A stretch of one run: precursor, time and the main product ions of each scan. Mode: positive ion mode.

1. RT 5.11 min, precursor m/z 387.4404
strong (>30%): 191.0680 385.2343
medium (5-30%): 179.0639 219.1111 226.1552 232.1393 251.1432 261.1506 271.1714 287.1742 307.2023 321.2365 341.1920 353.2400 354.2391 384.2980 385.1370 385.2801

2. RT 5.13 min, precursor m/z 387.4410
strong (>30%): 191.0652 385.2324
medium (5-30%): 115.0604 132.0821 147.0874 149.0266 192.0692 199.1438 209.1261 223.1225 275.1613 294.9876 306.0200 331.2004 344.1565 369.2403 371.2251 382.3774

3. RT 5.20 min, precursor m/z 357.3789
strong (>30%): 107.0279 141.0653 159.1110 163.1491 165.0518 187.1482 209.1274 215.1741 231.1282 250.0664 271.1309 305.2137 307.2573 311.1616 315.1541 315.1866 327.1582 348.2142

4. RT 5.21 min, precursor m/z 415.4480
strong (>30%): 157.1271 182.8699 191.0660 199.1104 201.1269 213.1767 246.1430 275.1192 281.0012 283.2032 291.2651 301.2173 335.2358 335.2613 352.8629 371.1599 408.2044 413.2745

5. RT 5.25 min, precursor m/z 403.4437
strong (>30%): 401.2279
medium (5-30%): 129.0540 133.0603 163.1183 164.1465 170.1109 197.0981 213.0253 227.0686 239.0855 245.1136 259.1705 272.1568 278.2162 315.1218 329.1760 336.9861 356.2038

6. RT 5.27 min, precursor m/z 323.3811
strong (>30%): 137.0579 277.1790
medium (5-30%): 129.0721 149.1018 153.0511 155.8848 159.1282 162.1009 164.0624 175.1110 203.1827 231.1641 241.1582 249.1854 278.1848 283.9297 290.1519 303.1831

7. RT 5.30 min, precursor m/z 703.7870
strong (>30%): 363.2151
medium (5-30%): 189.1265 336.2515 364.2166 387.2518 388.2456 690.4012
weak (<5%): 156.0887 206.1134 362.9874 363.3134 389.2555 390.2650 403.2429 405.2494 436.2112 571.2383 608.3361

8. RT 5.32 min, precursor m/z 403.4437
strong (>30%): 206.1166 253.1064 336.2607 355.1561 401.2288
medium (5-30%): 133.0606 137.0606 147.1144 149.0576 170.0542 191.0685 199.1078 238.1191 261.1205 323.1709 324.1642 324.2286 326.1876

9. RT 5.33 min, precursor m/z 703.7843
strong (>30%): 363.2137
medium (5-30%): 151.0374 158.9706 161.0392 207.1089 233.0227 261.1286 318.2427 319.2327 329.1623 336.2532 364.2220 373.2329 378.1805 383.2386 387.2599 395.9023 472.2466

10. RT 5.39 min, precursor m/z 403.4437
strong (>30%): 401.2310
medium (5-30%): 107.0837 107.9749 109.1088 129.0726 190.9867 191.0673 229.1970 250.1204 265.0951 275.1461 310.1944 323.1051 362.0262 385.2554 386.6859 387.2439 388.2994

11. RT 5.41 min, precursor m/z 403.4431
strong (>30%): 263.1231 401.2318
medium (5-30%): 103.0562 131.0444 131.0854 165.0278 192.0667 199.1138 207.1122 220.0317 253.1092 266.0777 307.0734 319.1053 339.1861 357.2092 366.2824 388.3233

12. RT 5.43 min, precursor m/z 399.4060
strong (>30%): 117.0714 131.0858 137.1307 145.0994 150.0978 169.0157 169.1078 191.0721 251.0591 271.1808 320.2390 336.0787 338.9223 355.1997 357.1992 373.7219 390.9308 397.4127

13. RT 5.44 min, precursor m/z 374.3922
strong (>30%): 131.0849 133.1020 178.0647 185.0938 187.1049 203.0490 219.1381 232.1701 250.8790 279.0738 314.6777 335.1961 340.1645 352.1759 356.2026 371.3216 372.2458 372.2928

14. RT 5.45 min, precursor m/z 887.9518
strong (>30%): 455.2506 456.2551
medium (5-30%): 151.0687 264.1674 286.1422 457.2630
weak (<5%): 136.9837 243.0752 263.1322 307.1286 361.1104 362.1811 387.2608 412.9941 425.2167 433.2005 455.3666 535.8564

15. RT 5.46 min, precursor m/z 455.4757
strong (>30%): 151.0747 264.1578 286.1411
medium (5-30%): 135.0786 152.0790 177.0360 201.0805 245.1253 251.1815 287.1430 288.1532 296.2950 334.2168 375.2185 387.2444 407.2283 415.3277 453.1884

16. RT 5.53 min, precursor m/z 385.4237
strong (>30%): 119.0820 133.0718 144.0940 178.0669 180.9965 184.1444 185.8953 192.0901 199.1438 201.1225 259.1193 270.8979 273.9782 275.1980 309.1465 324.1992 340.1930 383.2214

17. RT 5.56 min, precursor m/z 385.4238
strong (>30%): 88.0626 116.9636 129.0748 129.9895 135.1158 167.0709 175.0089 245.1704 257.2020 305.1779 321.1517 329.2058 343.2281 344.1945 348.2815 351.2544 367.2328 383.2102

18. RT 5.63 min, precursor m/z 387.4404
strong (>30%): 385.2343
medium (5-30%): 121.0221 133.0661 143.0837 151.0385 167.0816 168.0936 190.0750 223.0730 249.0424 254.8689 257.1034 259.1396 289.1814 319.2190 365.7951 369.3501 372.9953

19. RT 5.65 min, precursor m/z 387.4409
strong (>30%): 151.0375 327.2290 345.2303 371.2204 385.2334
medium (5-30%): 155.0074 159.1255 195.1194 201.1248 205.1241 243.1221 260.2809 261.1749 283.1203 311.2185 342.0206 373.2281 384.7168

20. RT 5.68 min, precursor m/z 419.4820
strong (>30%): 121.0285 121.0942 141.9720 149.0222 171.1171 190.0940 206.1395 206.9773 269.2316 303.2119 318.1176 321.1336 339.2406 353.2082 358.2354 386.3113 405.2799 417.2310

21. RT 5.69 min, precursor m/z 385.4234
strong (>30%): 327.2305 328.2340
medium (5-30%): 151.0280 175.1169 177.1288 207.0661 218.0997 225.1141 231.1013 269.2353 286.2317 338.1934 346.2239 362.2418 363.7262 371.2371 374.6605 383.2190

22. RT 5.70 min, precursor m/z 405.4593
strong (>30%): 327.2281 387.2512 388.2550 403.2461
medium (5-30%): 100.9997 253.1088 328.2336 389.2493
weak (<5%): 105.0652 203.1454 229.9594 327.2868 343.2206 345.2381 379.1368 381.7562 387.4409 388.2990

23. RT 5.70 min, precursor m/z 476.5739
strong (>30%): 107.0877 135.1156 145.1111 147.1168 157.0848 287.2341 315.2180 319.2149 324.7161 325.1817 327.2017 343.1898 361.2086 379.2186 387.2314 393.1834 409.2959 457.2935

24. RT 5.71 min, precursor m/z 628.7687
strong (>30%): 327.2303
medium (5-30%): 328.2312 476.3414 476.8423
weak (<5%): 345.2371 477.3443 478.3435

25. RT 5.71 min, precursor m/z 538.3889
strong (>30%): 536.1255
medium (5-30%): 157.1048 159.0860 192.0592 196.1041 220.0520 272.1148 278.1041 297.2274 327.2266 328.2426 337.1513 365.2582 441.0851 442.0780 480.4751 536.3169 536.3475

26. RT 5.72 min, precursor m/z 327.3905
strong (>30%): 269.2267 287.2369 288.2387
medium (5-30%): 105.0705 120.0892 121.0992 123.1151 133.1000 157.1022 174.1411 175.1492 185.1298 199.1501 213.1621 214.1776 229.1941 259.2410 270.2312

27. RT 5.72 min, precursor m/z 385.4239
strong (>30%): 327.2316
medium (5-30%): 83.8663 107.0816 193.0848 220.1290 275.1693 301.1370 312.3144 328.2310 329.2353 333.7374 343.2234 343.8663 361.7272 363.2333 363.7331 364.2415 372.2441

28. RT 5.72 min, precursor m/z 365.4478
strong (>30%): 327.2295 342.2309
medium (5-30%): 299.2024 324.2229 324.7188 328.2325 333.2276 333.7276 342.7328 343.7514 344.7357 347.2583 348.2626 353.7394 354.2399
weak (<5%): 315.2136 325.1819 343.1979

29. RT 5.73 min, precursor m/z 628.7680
strong (>30%): 327.2300
medium (5-30%): 328.2324 476.3412 476.8421 477.3446
weak (<5%): 345.2401

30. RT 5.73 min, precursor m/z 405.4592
strong (>30%): 327.2295 387.2503 403.2451
medium (5-30%): 167.0684 263.1195 274.1490 328.2337 388.2516
weak (<5%): 100.9991 193.0848 252.1382 297.1797 319.1868 343.1878 361.1599 361.2052 387.3364 402.2339

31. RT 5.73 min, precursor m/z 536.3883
strong (>30%): 132.0483 165.0890 192.0595 203.1059 205.0841 207.0462 235.0561 241.1066 307.1219 383.2352 383.7261 416.9663 428.2132 456.1923 457.1851 466.2093 468.3769 527.3524

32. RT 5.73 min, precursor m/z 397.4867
strong (>30%): 98.0328 253.1782 254.1819 269.1708 283.1886 297.2003 317.2149 323.2201 327.2281 379.2728 380.2730
medium (5-30%): 129.0668 183.0994 239.1612 282.2170 324.2165 352.2957 377.2381

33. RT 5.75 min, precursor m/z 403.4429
strong (>30%): 327.2262 387.2492
medium (5-30%): 109.0693 121.0986 152.1178 155.1113 179.0726 191.0649 200.0327 216.0889 274.1578 275.1494 283.2657 328.2317 383.7328 388.2551 401.1413 401.2286

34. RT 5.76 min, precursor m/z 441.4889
strong (>30%): 147.1194 155.0791 173.0987 181.0587 187.1513 199.1164 239.1489 260.1653 260.2583 261.1192 272.1597 296.1619 380.7038 415.1968 418.8493 422.2357 422.3502 439.2299

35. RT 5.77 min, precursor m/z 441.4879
strong (>30%): 137.1026 151.0253 179.1336 188.9984 189.1708 197.0247 211.0618 241.1405 249.1081 272.1605 274.1799 281.1684 297.1946 327.1429 331.1219 343.1581 347.2353 356.1552

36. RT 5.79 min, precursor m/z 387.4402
strong (>30%): 385.2346
medium (5-30%): 191.0675 193.0849 293.1670 315.1563 327.2321 328.2296
weak (<5%): 151.1134 167.0633 184.1263 217.2164 231.1167 245.1488 299.1999 315.1124 341.2059 356.2502 367.1586

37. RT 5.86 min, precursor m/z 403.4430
strong (>30%): 387.2538
medium (5-30%): 105.0687 129.0706 174.9963 179.0748 191.1411 202.1576 203.1713 228.1986 229.0860 283.2647 316.1380 321.2667 340.2647 349.1555 388.2488 391.7816 401.2298

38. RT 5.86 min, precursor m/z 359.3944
strong (>30%): 230.1286
medium (5-30%): 105.0698 135.0907 176.0878 181.1020 183.0833 189.0855 200.1147 230.1744 231.1309 271.1270 301.2032 303.1954 314.1848 325.2198 339.2122 342.2221 357.2059

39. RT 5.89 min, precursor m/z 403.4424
strong (>30%): 387.2527
medium (5-30%): 196.0938 284.2570 388.2531 401.2304
weak (<5%): 113.0617 131.0857 135.1301 145.0711 158.0520 193.1296 258.1995 295.1438 325.1981 358.6511 363.2928 386.2374 401.2888

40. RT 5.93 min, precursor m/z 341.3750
strong (>30%): 119.0847 147.0505 166.0397 173.0678 183.1109 227.0467 237.1178 252.1080 261.1643 285.1675 288.1621 289.0002 293.1242 312.2142 325.2146 326.2164 338.2285 339.1868

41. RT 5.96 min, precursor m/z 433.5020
strong (>30%): 133.0870 135.0913 137.0571 171.0794 180.0602 226.0616 239.0369 245.0291 249.1823 292.1683 305.1122 342.2180 367.1535 388.7376 389.2481 404.2544 414.1345 431.2767

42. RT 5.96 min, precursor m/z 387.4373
strong (>30%): 385.2342
medium (5-30%): 104.0225 107.0371 127.0001 151.0998 181.8131 183.0546 183.1165 207.1364 219.0604 232.1690 259.1271 287.9228 312.6684 349.2800 373.2455 384.7117 385.2978

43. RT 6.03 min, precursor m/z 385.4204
strong (>30%): 101.0950 122.0714 139.0816 187.0683 199.1095 225.1206 225.1614 267.1319 277.7018 283.2762 287.1502 297.1473 303.1207 328.2417 347.2862 371.2169 371.2373 383.1445

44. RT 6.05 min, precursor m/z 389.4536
strong (>30%): 387.2490
medium (5-30%): 97.1023 127.0361 133.0733 149.0235 157.1087 167.0358 183.1274 189.1258 195.2098 219.1003 221.0792 285.2404 329.2122 353.1579 354.0333 373.0018 384.1384

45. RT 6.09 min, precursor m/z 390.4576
strong (>30%): 67.0621 91.0513 105.0722 144.9662 149.0185 162.0850 167.0370 205.0543 209.0852 253.0665 259.1637 309.0798 311.2136 312.2147 315.8214 343.2456 373.3245 388.2516

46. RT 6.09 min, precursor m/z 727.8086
strong (>30%): 161.0608 175.1060 177.1249 286.1195 296.0474 357.0004 359.2214 364.1595 365.1434 387.2468 388.2317 390.2217 400.0333 435.1940 489.0692 544.3174 592.2904 677.4424

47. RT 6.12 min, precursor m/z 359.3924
strong (>30%): 190.0946 231.0984
medium (5-30%): 93.0683 107.0496 117.0677 148.0705 175.1100 191.0695 192.0732 196.1812 207.0880 215.1442 219.1038 296.2260 301.2107 312.3592 341.2107 357.1833

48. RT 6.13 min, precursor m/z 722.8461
strong (>30%): 133.0816 162.0599 176.0807 247.2019 253.1712 289.2108 297.1822 341.2066 344.1791 356.9106 374.1711 387.2509 388.2674 391.2171 406.2694 413.2770 487.2630 706.4770

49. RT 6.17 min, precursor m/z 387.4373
strong (>30%): 385.2356
medium (5-30%): 116.0648 163.0822 191.1423 204.0529 205.0516 240.0347 258.1273 264.0423 304.2200 309.1361 327.2354 330.9329 331.2587 343.2422 345.2910 351.3582 385.6765

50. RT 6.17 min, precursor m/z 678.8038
strong (>30%): 165.1006 166.0889 180.0710 214.0017 247.2093 250.0941 257.1022 289.1634 335.1482 343.2385 345.1394 345.1884 385.2383 411.2733 529.2637 614.3392 642.4056 662.4606

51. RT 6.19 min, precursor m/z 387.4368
strong (>30%): 385.2353
medium (5-30%): 129.0737 171.1004 177.0193 193.0809 207.0451 211.1678 223.0599 225.0433 227.0804 232.1013 257.1517 265.2488 308.1855 341.2254 349.8608 375.2071 385.3005

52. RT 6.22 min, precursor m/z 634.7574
strong (>30%): 151.1270 210.0851 216.1055 231.0249 300.1221 301.1382 317.0783 331.0201 331.2287 358.2117 359.2215 425.3072 497.3279 530.8261 553.2437 617.4319 618.4242 632.4606

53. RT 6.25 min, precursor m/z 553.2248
strong (>30%): 551.3529
medium (5-30%): 154.0071 162.9655 203.9933 271.0880 273.1540 277.1389 286.1029 427.1185 444.2059 465.2484 511.2672 514.9783 515.9795 516.9796 550.9536 551.2145 551.4778

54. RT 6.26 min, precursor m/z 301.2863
strong (>30%): 117.0673 135.1170 143.0812 145.0973 169.1009 175.1456 179.1131 187.1106 189.1665 213.1586 215.1466 219.1445 241.1926 245.0775 247.1714 267.2126 285.2187 299.2001

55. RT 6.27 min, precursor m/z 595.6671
strong (>30%): 102.0697 203.0453 232.0966 247.1423 271.0126 272.1635 289.0721 317.1163 318.2768 325.0707 331.1660 356.1331 399.1748 427.1883 482.1079 497.2346 509.2664 555.8999

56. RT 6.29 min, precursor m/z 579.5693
strong (>30%): 301.1428
medium (5-30%): 189.0927 197.0931 197.1266 209.1224 226.9570 300.1592 302.1398 314.1826 319.1569 331.1784 349.8228 383.2805 466.0834 512.1478 523.2564 560.7642 577.3376

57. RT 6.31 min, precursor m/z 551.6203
strong (>30%): 125.0568 133.0960 199.0867 226.9568 257.1016 310.2137 328.1872 331.2227 335.1401 423.0317 427.2487 445.1610 465.2419 485.8004 509.3060 531.2370 537.3303 549.3189

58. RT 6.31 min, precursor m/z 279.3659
strong (>30%): 149.0215
medium (5-30%): 97.8761 111.1028 120.0790 135.0449 135.1143 139.1166 151.0238 152.9615 159.1097 177.1564 188.0735 189.0734 195.9161 206.0837 240.0773 255.1244 277.1886

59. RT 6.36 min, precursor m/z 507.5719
strong (>30%): 138.0533 155.0578 156.0677 171.0627 243.1201 261.1401 271.1495 327.2401 338.9608 369.2490 370.1135 398.1489 421.2260 427.2365 443.9027 469.1810 487.3542 500.7487

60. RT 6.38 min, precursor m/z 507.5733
strong (>30%): 99.0807 158.9672 165.1286 170.0920 175.1499 179.1430 193.0807 217.1330 249.0505 296.1505 315.3054 381.1781 382.1911 396.2541 435.2481 474.2936 504.2592 505.3118

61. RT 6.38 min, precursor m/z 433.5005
strong (>30%): 111.0802 130.9519 153.0906 175.0341 202.0597 211.0981 225.1296 226.9664 235.0244 266.1700 273.1191 290.9387 343.1867 348.1767 349.2392 367.2908 397.3440 431.2812

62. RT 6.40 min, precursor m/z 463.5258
strong (>30%): 111.0425 121.1084 181.0200 186.0901 229.2018 270.1157 280.1775 281.1641 283.1693 303.1555 331.2296 332.2443 333.1987 337.1634 378.2006 447.2212 461.2956 461.7732

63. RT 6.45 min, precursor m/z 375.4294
strong (>30%): 111.0828 119.0833 122.0934 132.0819 153.0855 175.0980 191.1484 214.0986 217.1427 222.0544 251.1565 254.1195 288.2111 310.9062 315.1937 331.2237 332.2320 373.1925

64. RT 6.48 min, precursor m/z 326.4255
strong (>30%): 183.1008
medium (5-30%): 49.0380 121.0621 123.1247 127.1474 131.0872 135.0801 165.0942 180.1835 184.1013 185.1093 219.1728 239.0621 271.1701 282.1964 285.2774 286.3020 315.7267

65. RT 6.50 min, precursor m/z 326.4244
strong (>30%): 183.1006
medium (5-30%): 91.0515 121.0636 136.1087 150.9949 159.0224 161.1015 165.0945 179.0395 181.0497 184.1041 205.0432 205.1572 221.0471 285.2707 286.3097 301.2226 318.7278

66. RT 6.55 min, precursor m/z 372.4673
strong (>30%): 227.1304 258.1792 331.2254
medium (5-30%): 109.0144 148.1218 165.0883 177.1706 179.0798 200.1025 227.2009 248.9101 253.0327 259.1968 271.1345 289.1304 301.2129 329.1873 331.2742

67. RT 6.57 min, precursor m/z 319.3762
strong (>30%): 143.0899 154.0616 158.9298 173.1262 195.1047 198.1287 207.2115 209.1165 218.8667 221.2011 226.9609 227.1228 239.0961 243.0966 265.1561 285.1117 289.2181 317.2025

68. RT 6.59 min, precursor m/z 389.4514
strong (>30%): 149.0189 172.9874 265.9795 331.2231 369.2121 387.2486
medium (5-30%): 150.0266 167.0326 180.1141 243.1275 245.0764 248.1382 261.1411 285.8780 296.2094 301.2401 340.1646 371.2372

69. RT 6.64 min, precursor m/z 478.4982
strong (>30%): 442.2910
medium (5-30%): 123.0982 149.0943 192.1451 331.2122 366.2553 414.9821 434.2826 437.2978 443.2944 445.4189 449.7669 459.2995 462.3239 475.2761 475.3091 475.3568 476.1944

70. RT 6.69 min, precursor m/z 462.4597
strong (>30%): 93.0829 105.0869 146.0708 149.0919 221.2279 224.0838 232.1426 235.2052 255.1830 315.2218 339.2519 379.1774 398.2541 416.9629 421.9666 428.4321 450.7343 452.2773

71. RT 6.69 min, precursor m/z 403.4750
strong (>30%): 95.0821 155.0809 158.0132 166.0355 205.0864 215.1195 217.1015 232.1499 233.1568 243.2115 274.1634 282.1834 285.2244 314.3076 339.1566 363.1061 371.2376 401.2362

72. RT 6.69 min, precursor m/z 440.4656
strong (>30%): 408.2272 409.2302 410.2297
medium (5-30%): 120.0787 148.0729 149.0582 166.0818 184.0474 185.0388 187.0362 202.0610 207.1780 224.1970 357.1446 372.2556 408.2865 411.2324 412.2353

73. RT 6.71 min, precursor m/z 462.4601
strong (>30%): 462.2401
weak (<5%): 462.9467

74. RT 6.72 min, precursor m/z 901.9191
strong (>30%): 462.2391 463.2409 464.2363
medium (5-30%): 465.2369

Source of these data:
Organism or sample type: Cyanobacteria
MS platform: maXis
Study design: A library of chromatographic fractions from cyanobacteria collections was profiled by LC-MS/MS for molecular networking and natural product discovery. Runs are plate-well fractions plus DMSO and solvent blanks; no treatment comparison is designed.
Preparation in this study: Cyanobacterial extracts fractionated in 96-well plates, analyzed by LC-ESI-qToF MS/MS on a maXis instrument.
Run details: method: LC-ESI-qToF MS/MS, maXis
Study: Cyanobacteria
